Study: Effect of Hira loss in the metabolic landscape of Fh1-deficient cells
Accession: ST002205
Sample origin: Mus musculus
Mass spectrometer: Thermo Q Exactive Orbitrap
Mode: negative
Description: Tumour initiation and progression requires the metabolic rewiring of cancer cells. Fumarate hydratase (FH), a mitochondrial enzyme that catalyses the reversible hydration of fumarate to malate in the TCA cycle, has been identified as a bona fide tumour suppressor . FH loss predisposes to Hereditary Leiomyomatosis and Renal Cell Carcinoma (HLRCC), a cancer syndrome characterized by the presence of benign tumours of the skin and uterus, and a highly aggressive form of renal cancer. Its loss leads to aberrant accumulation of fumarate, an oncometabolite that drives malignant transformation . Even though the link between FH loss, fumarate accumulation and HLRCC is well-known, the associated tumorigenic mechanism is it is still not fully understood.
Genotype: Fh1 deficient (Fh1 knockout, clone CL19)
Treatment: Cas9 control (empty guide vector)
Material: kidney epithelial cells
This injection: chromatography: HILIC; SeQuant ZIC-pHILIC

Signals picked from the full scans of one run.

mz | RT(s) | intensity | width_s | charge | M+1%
82.974 | 1014 | 3.8e5 | 18 | - | -
564.795 | 1014 | 3.6e5 | 11 | - | -
409.358 | 1015 | 5.7e5 | 5 | - | -
356.375 | 1015 | 5.2e5 | 6 | - | -
681.754 | 1015 | 5.2e5 | 5 | - | -
397.865 | 1015 | 4.4e5 | 5 | - | -
524.806 | 1015 | 4.3e5 | 7 | - | -
787.719 | 1015 | 3.2e5 | 5 | - | -
670.761 | 1015 | 2.9e5 | 7 | - | -
99.006 | 1015 | 2.8e5 | 11 | - | -
211.953 | 1015 | 2.3e5 | 7 | - | -
885.697 | 1015 | 2.2e5 | 6 | - | -
146.980 | 1015 | 1.9e5 | 13 | - | -
142.983 | 1015 | 1.9e5 | 13 | - | -
80.010 | 1015 | 1.2e5 | 22 | - | -
71.983 | 1015 | 1.1e5 | 22 | - | -
856.675 | 1016 | 7.2e5 | 6 | - | -
668.765 | 1016 | 7.1e5 | 6 | - | -
293.899 | 1016 | 5.6e5 | 9 | - | -
648.768 | 1016 | 4.5e5 | 5 | - | -
302.891 | 1016 | 4.3e5 | 7 | - | -
575.790 | 1016 | 4.2e5 | 6 | - | -
469.826 | 1016 | 3.9e5 | 7 | - | -
312.895 | 1016 | 3.7e5 | 10 | - | -
606.790 | 1016 | 3.2e5 | 5 | - | -
774.728 | 1016 | 2.7e5 | 6 | - | -
481.831 | 1016 | 2.1e5 | 8 | - | -
104.212 | 1016 | 9.7e4 | 5 | - | -
383.857 | 1018 | 9.9e5 | 7 | - | -
750.711 | 1018 | 9.1e5 | 6 | - | -
415.859 | 1018 | 6.5e5 | 6 | - | -
359.871 | 1018 | 4.1e5 | 8 | - | -
684.738 | 1018 | 3.9e5 | 6 | - | -
187.935 | 1018 | 3.8e5 | 9 | - | -
636.759 | 1018 | 3.5e5 | 5 | - | -
622.764 | 1018 | 2.8e5 | 5 | - | -
378.866 | 1018 | 2.6e5 | 7 | - | -
465.836 | 1018 | 2.5e5 | 8 | - | -
392.882 | 1018 | 2.0e5 | 6 | - | -
77.721 | 1018 | 1.8e5 | 7 | - | -
215.010 | 1018 | 1.5e5 | 335 | - | -
418.859 | 1018 | 1.2e5 | 5 | - | -
371.848 | 1019 | 6.8e5 | 6 | - | -
372.879 | 1019 | 6.7e5 | 8 | - | -
766.685 | 1019 | 6.7e5 | 5 | - | -
284.899 | 1019 | 6.4e5 | 9 | - | -
872.649 | 1019 | 3.8e5 | 5 | - | -
456.862 | 1019 | 3.3e5 | 5 | - | -
477.812 | 1019 | 2.9e5 | 6 | - | -
580.772 | 1019 | 2.8e5 | 6 | - | -
290.894 | 1019 | 2.5e5 | 8 | - | -
646.745 | 1019 | 2.5e5 | 6 | - | -
326.910 | 1019 | 2.2e5 | 8 | - | -
478.843 | 1019 | 2.0e5 | 5 | - | -
253.907 | 1019 | 2.0e5 | 9 | - | -
262.917 | 1019 | 1.9e5 | 3 | - | -
518.798 | 1019 | 1.9e5 | 3 | - | -
399.831 | 1019 | 1.7e5 | 6 | - | -
280.883 | 1019 | 1.7e5 | 7 | - | -
342.884 | 1019 | 1.3e5 | 8 | - | -
224.922 | 1019 | 1.2e5 | 7 | - | -
116.929 | 1019 | 9.8e4 | 8 | - | -
532.774 | 1020 | 8.9e5 | 6 | - | -
410.835 | 1020 | 8.2e5 | 7 | - | -
660.721 | 1020 | 7.7e5 | 7 | - | -
594.748 | 1020 | 7.5e5 | 7 | - | -
388.853 | 1020 | 5.9e5 | 7 | - | -
272.902 | 1020 | 5.0e5 | 9 | - | -
676.694 | 1020 | 4.6e5 | 5 | - | -
206.929 | 1020 | 4.5e5 | 10 | - | -
391.842 | 1020 | 4.4e5 | 7 | - | -
266.914 | 1020 | 3.3e5 | 9 | - | -
306.868 | 1020 | 3.2e5 | 8 | - | -
166.937 | 1020 | 2.9e5 | 10 | - | -
700.712 | 1020 | 2.9e5 | 6 | - | -
556.754 | 1020 | 2.7e5 | 6 | - | -
379.835 | 1020 | 2.4e5 | 5 | - | -
240.890 | 1020 | 2.3e5 | 13 | - | -
220.945 | 1020 | 2.3e5 | 7 | - | -
510.791 | 1020 | 2.0e5 | 7 | - | -
158.950 | 1020 | 1.9e5 | 10 | - | -
180.952 | 1020 | 1.8e5 | 12 | - | -
678.692 | 1020 | 1.7e5 | 6 | - | -
596.746 | 1020 | 1.5e5 | 5 | - | -
638.737 | 1020 | 1.5e5 | 7 | - | -
494.818 | 1020 | 1.5e5 | 5 | - | -
300.873 | 1020 | 1.2e5 | 5 | - | -
497.805 | 1020 | 1.2e5 | 5 | - | -
84.009 | 1021 | 9.8e5 | 446 | - | -
570.729 | 1021 | 6.7e5 | 6 | - | -
426.809 | 1021 | 6.5e5 | 8 | - | -
203.930 | 1021 | 5.2e5 | 10 | - | -
344.863 | 1021 | 5.1e5 | 9 | - | -
504.758 | 1021 | 5.1e5 | 7 | - | -
285.876 | 1021 | 4.9e5 | 8 | - | -
325.868 | 1021 | 4.4e5 | 7 | - | -
440.804 | 1021 | 3.7e5 | 5 | - | -
163.937 | 1021 | 3.3e5 | 12 | - | -
610.722 | 1021 | 2.8e5 | 6 | - | -
798.633 | 1021 | 2.3e5 | 5 | - | -
375.845 | 1021 | 2.3e5 | 8 | - | -
309.873 | 1021 | 2.2e5 | 7 | - | -
407.815 | 1021 | 2.1e5 | 6 | - | -
572.728 | 1021 | 2.0e5 | 6 | - | -
550.746 | 1021 | 1.6e5 | 5 | - | -
328.868 | 1021 | 1.5e5 | 7 | - | -
196.906 | 1021 | 1.4e5 | 8 | - | -
412.834 | 1021 | 1.0e5 | 10 | - | -
181.948 | 1021 | 1.0e5 | 9 | - | -
588.702 | 1021 | 1.0e5 | 6 | - | -
219.904 | 1021 | 9.9e4 | 6 | - | -
464.765 | 1022 | 1.0e6 | 8 | - | -
93.035 | 1022 | 9.8e5 | 25 | - | -
344.824 | 1022 | 7.4e5 | 8 | - | -
161.958 | 1022 | 5.4e5 | 12 | - | -
404.827 | 1022 | 4.9e5 | 8 | - | -
548.748 | 1022 | 4.8e5 | 7 | - | -
466.763 | 1022 | 3.1e5 | 8 | - | -
288.875 | 1022 | 2.6e5 | 7 | - | -
586.703 | 1022 | 2.5e5 | 7 | - | -
360.837 | 1022 | 2.0e5 | 8 | - | -
244.932 | 1022 | 1.8e5 | 10 | - | -
341.842 | 1022 | 1.7e5 | 7 | - | -
526.765 | 1022 | 1.6e5 | 5 | - | -
269.881 | 1022 | 1.5e5 | 8 | - | -
692.668 | 1022 | 1.5e5 | 7 | - | -
184.947 | 1022 | 1.4e5 | 9 | - | -
506.755 | 1022 | 1.4e5 | 7 | - | -
488.810 | 1022 | 1.3e5 | 9 | - | -
654.712 | 1022 | 1.2e5 | 8 | - | -
406.825 | 1022 | 1.1e5 | 7 | - | -
626.695 | 1022 | 9.9e4 | 5 | - | -
670.685 | 1022 | 9.8e4 | 6 | - | -
97.965 | 1022 | 9.3e4 | 10 | - | -
358.800 | 1023 | 9.0e5 | 8 | - | -
398.793 | 1023 | 8.0e5 | 9 | - | -
97.984 | 1023 | 6.8e5 | 12 | - | -
278.852 | 1023 | 5.7e5 | 10 | - | -
282.888 | 1023 | 4.0e5 | 10 | - | -
74.968 | 1023 | 4.0e5 | 13 | - | -
322.842 | 1023 | 3.6e5 | 9 | - | -
480.739 | 1023 | 3.2e5 | 8 | - | -
238.898 | 1023 | 3.0e5 | 10 | - | -
400.791 | 1023 | 2.7e5 | 6 | - | -
298.862 | 1023 | 2.0e5 | 9 | - | -
564.721 | 1023 | 1.9e5 | 8 | - | -
520.731 | 1023 | 1.7e5 | 8 | - | -
414.767 | 1023 | 1.7e5 | 6 | - | -
139.007 | 1023 | 1.5e5 | 9 | - | -
218.914 | 1023 | 1.3e5 | 8 | - | -
224.884 | 1023 | 9.9e4 | 7 | - | -
444.781 | 1023 | 9.7e4 | 5 | - | -
294.826 | 1023 | 9.7e4 | 7 | - | -
296.857 | 1023 | 9.4e4 | 9 | - | -
285.855 | 1023 | 7.7e4 | 7 | - | -
456.778 | 1023 | 7.4e4 | 8 | - | -
216.916 | 1024 | 6.8e5 | 12 | - | -
141.974 | 1024 | 4.5e5 | 13 | - | -
336.818 | 1024 | 3.8e5 | 8 | - | -
442.783 | 1024 | 3.5e5 | 8 | - | -
156.914 | 1024 | 3.3e5 | 10 | - | -
292.828 | 1024 | 3.2e5 | 7 | - | -
360.798 | 1024 | 2.6e5 | 7 | - | -
119.002 | 1024 | 2.6e5 | 12 | - | -
420.801 | 1024 | 2.5e5 | 7 | - | -
172.926 | 1024 | 2.2e5 | 10 | - | -
134.926 | 1024 | 1.9e5 | 14 | - | -
177.932 | 1024 | 1.7e5 | 8 | - | -
504.784 | 1024 | 1.4e5 | 5 | - | -
256.864 | 1024 | 1.4e5 | 12 | - | -
254.872 | 1024 | 1.4e5 | 8 | - | -
482.737 | 1024 | 1.4e5 | 5 | - | -
602.678 | 1024 | 1.1e5 | 7 | - | -
382.845 | 1024 | 8.7e4 | 9 | - | -
144.955 | 1024 | 7.1e4 | 9 | - | -
118.918 | 1024 | 7.1e4 | 26 | - | -
174.918 | 1026 | 2.9e5 | 13 | - | -
260.906 | 1026 | 2.1e5 | 9 | - | -
183.966 | 1026 | 1.2e5 | 10 | - | -
116.955 | 1026 | 1.1e5 | 6 | - | -
338.816 | 1026 | 1.1e5 | 7 | - | -
458.757 | 1026 | 1.0e5 | 8 | - | -
374.774 | 1026 | 9.7e4 | 7 | - | -
156.943 | 1026 | 9.2e4 | 14 | - | -
422.799 | 1026 | 7.3e4 | 7 | - | -
182.911 | 1026 | 7.3e4 | 6 | - | -
262.904 | 1026 | 7.2e4 | 9 | - | -
116.929 | 1027 | 1.3e5 | 6 | - | -
196.926 | 1027 | 1.0e5 | 10 | - | -
190.892 | 1027 | 9.6e4 | 11 | - | -
93.019 | 1027 | 7.3e4 | 49 | - | -
76.970 | 1028 | 2.4e5 | 13 | - | -
125.900 | 1028 | 9.8e4 | 20 | - | -
136.962 | 1028 | 7.5e4 | 39 | - | -
93.035 | 1029 | 9.7e5 | 8 | - | -
266.011 | 1029 | 1.1e5 | 15 | - | -
134.047 | 1029 | 1.0e5 | 91 | - | -
78.959 | 1030 | 2.1e5 | 14 | - | -
154.037 | 1030 | 1.6e5 | 79 | - | -
219.186 | 1030 | 8.0e4 | 13 | - | -
85.029 | 1033 | 3.1e5 | 22 | - | -
76.970 | 1033 | 2.8e5 | 26 | - | -
169.850 | 1033 | 1.8e5 | 161 | - | -
101.981 | 1034 | 1.0e5 | 22 | - | -
268.740 | 1034 | 8.7e4 | 125 | - | -
219.187 | 1034 | 8.3e4 | 11 | - | -
167.852 | 1035 | 1.3e5 | 167 | - | -
78.959 | 1036 | 2.1e5 | 7 | - | -
124.041 | 1041 | 4.3e5 | 403 | - | -
101.024 | 1041 | 2.7e5 | 45 | - | -
87.009 | 1041 | 2.5e5 | 30 | - | -
137.036 | 1042 | 1.3e5 | 325 | - | -
334.897 | 1045 | 1.1e5 | 26 | - | -
93.035 | 1046 | 9.5e5 | 7 | - | -
116.929 | 1046 | 5.4e5 | 18 | - | -
94.993 | 1046 | 4.9e5 | 24 | - | -
266.741 | 1046 | 9.0e4 | 119 | - | -
146.966 | 1047 | 3.3e5 | 47 | - | -
338.989 | 1047 | 7.4e4 | 186 | - | -
400.869 | 1048 | 8.4e4 | 22 | - | -
139.007 | 1050 | 5.7e5 | 28 | - | -
80.917 | 1050 | 2.7e5 | 33 | - | -
125.900 | 1050 | 8.8e4 | 6 | - | -
147.030 | 1052 | 2.5e5 | 19 | - | -
444.200 | 1053 | 1.4e5 | 137 | - | -
294.904 | 1053 | 1.1e5 | 37 | - | -
272.884 | 1053 | 7.5e4 | 100 | - | -
125.900 | 1054 | 8.9e4 | 13 | - | -
154.948 | 1055 | 3.3e5 | 22 | - | -
181.072 | 1056 | 1.0e5 | 91 | - | -
116.929 | 1058 | 5.8e5 | 13 | - | -
264.909 | 1058 | 1.1e5 | 50 | - | -
93.035 | 1059 | 9.5e5 | 8 | - | -
139.007 | 1061 | 6.5e5 | 7 | - | -
76.970 | 1062 | 2.9e5 | 14 | - | -
129.033 | 1062 | 1.6e5 | 41 | - | -
78.959 | 1063 | 2.3e5 | 28 | - | -
140.920 | 1065 | 1.4e5 | 142 | - | -
195.906 | 1066 | 1.7e5 | 130 | - | -
93.035 | 1068 | 9.4e5 | 8 | - | -
94.993 | 1071 | 5.8e5 | 31 | - | -
80.965 | 1071 | 2.4e5 | 82 | - | -
139.007 | 1072 | 7.3e5 | 13 | - | -
154.948 | 1072 | 4.0e5 | 21 | - | -
80.917 | 1073 | 2.8e5 | 13 | - | -
224.916 | 1074 | 1.4e5 | 89 | - | -
93.035 | 1076 | 9.6e5 | 21 | - | -
76.970 | 1080 | 2.9e5 | 22 | - | -
95.980 | 1081 | 2.4e5 | 317 | - | -
124.041 | 1082 | 4.8e5 | 54 | - | -
94.993 | 1084 | 5.7e5 | 7 | - | -
117.929 | 1085 | 8.2e4 | 155 | - | -
125.900 | 1085 | 8.1e4 | 19 | - | -
80.917 | 1086 | 2.7e5 | 18 | - | -
142.917 | 1086 | 1.4e5 | 143 | - | -
219.165 | 1087 | 7.8e4 | 56 | - | -
194.906 | 1089 | 8.4e5 | 137 | - | -
154.948 | 1089 | 4.4e5 | 92 | - | -
129.033 | 1089 | 1.7e5 | 34 | - | -
135.030 | 1089 | 7.7e4 | 147 | - | -
94.993 | 1092 | 6.5e5 | 9 | - | -
103.999 | 1093 | 2.0e5 | 155 | - | -
219.187 | 1094 | 7.9e4 | 63 | - | -
78.959 | 1095 | 2.0e5 | 12 | - | -
80.917 | 1097 | 2.6e5 | 7 | - | -
78.959 | 1101 | 1.9e5 | 12 | - | -
116.929 | 1102 | 6.6e5 | 108 | - | -
173.958 | 1102 | 2.6e5 | 141 | - | -
139.007 | 1104 | 8.7e5 | 33 | - | -
174.955 | 1104 | 1.8e5 | 124 | - | -
80.917 | 1105 | 2.6e5 | 30 | - | -
156.909 | 1105 | 1.2e5 | 30 | - | -
138.020 | 1106 | 6.8e5 | 71 | - | -
87.009 | 1108 | 3.0e5 | 66 | - | -
232.925 | 1108 | 2.0e5 | 108 | - | -
189.041 | 1108 | 9.2e4 | 97 | - | -
235.954 | 1112 | 2.1e5 | 96 | - | -
219.184 | 1113 | 7.3e4 | 108 | - | -
139.007 | 1114 | 9.1e5 | 8 | - | -
129.092 | 1114 | 7.7e5 | 33 | - | -
129.033 | 1114 | 2.0e5 | 31 | - | -
78.919 | 1115 | 2.6e5 | 152 | - | -
135.057 | 1117 | 7.1e4 | 236 | - | -
78.959 | 1118 | 1.9e5 | 11 | - | -
93.035 | 1119 | 1.0e6 | 27 | - | -
76.970 | 1120 | 2.7e5 | 65 | - | -
94.993 | 1121 | 7.3e5 | 17 | - | -
94.993 | 1127 | 7.8e5 | 14 | - | -
78.959 | 1127 | 1.8e5 | 13 | - | -
98.967 | 1130 | 1.4e5 | 263 | - | -
129.033 | 1131 | 1.6e5 | 5 | - | -
170.997 | 1132 | 1.0e6 | 160 | - | -
93.035 | 1132 | 9.4e5 | 12 | - | -
165.020 | 1132 | 4.4e5 | 173 | - | -
87.009 | 1132 | 3.0e5 | 22 | - | -
139.007 | 1133 | 1.0e6 | 20 | - | -
147.030 | 1134 | 4.6e5 | 89 | - | -
254.883 | 1134 | 1.1e5 | 82 | - | -
85.029 | 1136 | 2.8e5 | 103 | - | -
125.900 | 1136 | 7.4e4 | 18 | - | -
195.051 | 1137 | 8.8e4 | 156 | - | -
219.186 | 1138 | 7.9e4 | 79 | - | -
85.029 | 1139 | 2.6e5 | 18 | - | -
308.058 | 1139 | 9.9e4 | 250 | - | -
164.036 | 1140 | 2.8e5 | 166 | - | -
80.917 | 1143 | 2.7e5 | 21 | - | -
215.057 | 1143 | 1.8e5 | 144 | - | -
94.993 | 1144 | 7.9e5 | 8 | - | -
87.009 | 1144 | 2.9e5 | 5 | - | -
78.959 | 1145 | 1.9e5 | 9 | - | -
147.030 | 1149 | 4.5e5 | 142 | - | -
133.052 | 1150 | 1.6e5 | 235 | - | -
140.072 | 1151 | 5.5e5 | 129 | - | -
252.885 | 1152 | 1.2e5 | 103 | - | -
144.067 | 1152 | 1.1e5 | 325 | - | -
138.020 | 1153 | 6.4e5 | 20 | - | -
94.993 | 1154 | 8.6e5 | 12 | - | -
73.029 | 1154 | 3.6e5 | 8 | - | -
125.900 | 1154 | 7.7e4 | 8 | - | -
93.035 | 1156 | 9.6e5 | 15 | - | -
121.041 | 1157 | 1.3e5 | 321 | - | -
119.035 | 1158 | 1.7e5 | 273 | - | -
133.014 | 1158 | 1.4e5 | 148 | - | -
172.026 | 1158 | 7.6e4 | 125 | - | -
108.046 | 1159 | 7.3e4 | 261 | - | -
94.993 | 1160 | 8.7e5 | 6 | - | -
124.041 | 1160 | 5.1e5 | 65 | - | -
125.900 | 1160 | 8.0e4 | 9 | - | -
219.165 | 1162 | 8.5e4 | 77 | - | -
192.023 | 1164 | 1.1e5 | 92 | - | -
262.145 | 1165 | 8.3e4 | 312 | - | -
156.949 | 1166 | 8.8e4 | 177 | - | -
87.009 | 1167 | 3.0e5 | 26 | - | -
78.959 | 1167 | 1.8e5 | 38 | - | -
174.947 | 1167 | 1.2e5 | 175 | - | -
145.014 | 1167 | 8.3e4 | 138 | - | -
73.029 | 1169 | 3.4e5 | 24 | - | -
80.965 | 1170 | 2.4e5 | 56 | - | -
90.971 | 1171 | 2.2e5 | 231 | - | -
306.077 | 1171 | 2.0e5 | 112 | - | -
111.009 | 1171 | 1.5e5 | 162 | - | -
138.020 | 1173 | 6.6e5 | 18 | - | -
94.993 | 1175 | 9.3e5 | 14 | - | -
254.920 | 1176 | 8.0e4 | 148 | - | -
343.064 | 1177 | 1.5e5 | 102 | - | -
219.186 | 1177 | 7.7e4 | 49 | - | -
143.916 | 1178 | 7.3e4 | 152 | - | -
170.083 | 1179 | 1.4e5 | 207 | - | -
125.900 | 1179 | 8.9e4 | 5 | - | -
83.014 | 1182 | 8.1e4 | 325 | - | -
125.900 | 1184 | 8.5e4 | 14 | - | -
93.035 | 1186 | 9.9e5 | 22 | - | -
94.993 | 1186 | 9.9e5 | 18 | - | -
91.040 | 1186 | 5.3e5 | 199 | - | -
78.959 | 1190 | 1.5e5 | 40 | - | -
128.036 | 1191 | 4.3e5 | 277 | - | -
93.035 | 1195 | 9.5e5 | 11 | - | -
124.041 | 1195 | 4.9e5 | 19 | - | -
140.036 | 1197 | 1.2e5 | 329 | - | -
73.029 | 1198 | 3.5e5 | 22 | - | -
85.029 | 1199 | 2.7e5 | 30 | - | -
94.993 | 1204 | 9.6e5 | 11 | - | -
124.041 | 1205 | 5.0e5 | 20 | - | -
93.035 | 1206 | 9.1e5 | 7 | - | -
118.009 | 1206 | 1.0e5 | 253 | - | -
164.072 | 1206 | 9.5e4 | 271 | - | -
94.993 | 1208 | 9.2e5 | 7 | - | -
73.029 | 1208 | 3.2e5 | 13 | - | -
129.033 | 1209 | 2.1e5 | 77 | - | -
184.109 | 1209 | 8.9e4 | 53 | - | -
170.102 | 1210 | 3.9e5 | 50 | - | -
125.900 | 1210 | 8.8e4 | 11 | - | -
219.185 | 1210 | 7.0e4 | 99 | - | -
116.035 | 1211 | 1.0e5 | 261 | - | -
219.165 | 1215 | 7.6e4 | 30 | - | -
80.965 | 1216 | 2.2e5 | 15 | - | -
158.083 | 1216 | 1.8e5 | 259 | - | -
129.033 | 1218 | 2.0e5 | 9 | - | -
125.025 | 1218 | 9.9e4 | 326 | - | -
94.993 | 1220 | 9.9e5 | 12 | - | -
91.040 | 1220 | 4.7e5 | 138 | - | -
73.029 | 1220 | 3.7e5 | 6 | - | -
141.020 | 1220 | 1.6e5 | 327 | - | -
176.936 | 1220 | 1.1e5 | 160 | - | -
93.035 | 1221 | 9.6e5 | 31 | - | -
130.051 | 1221 | 1.6e5 | 326 | - | -
124.041 | 1222 | 4.9e5 | 5 | - | -
118.051 | 1222 | 3.9e5 | 213 | - | -
85.029 | 1222 | 2.5e5 | 13 | - | -
139.051 | 1222 | 9.2e4 | 286 | - | -
172.970 | 1225 | 2.0e5 | 180 | - | -
125.900 | 1228 | 8.4e4 | 25 | - | -
124.041 | 1230 | 5.1e5 | 17 | 1 | 9
78.959 | 1230 | 1.3e5 | 41 | - | -
120.972 | 1231 | 3.5e5 | 207 | - | -
78.919 | 1234 | 2.8e5 | 11 | - | -
143.916 | 1235 | 7.2e4 | 52 | - | -
80.917 | 1240 | 3.8e5 | 14 | - | -
406.903 | 1240 | 1.7e5 | 61 | 1 | 28
116.929 | 1242 | 7.8e5 | 47 | - | -
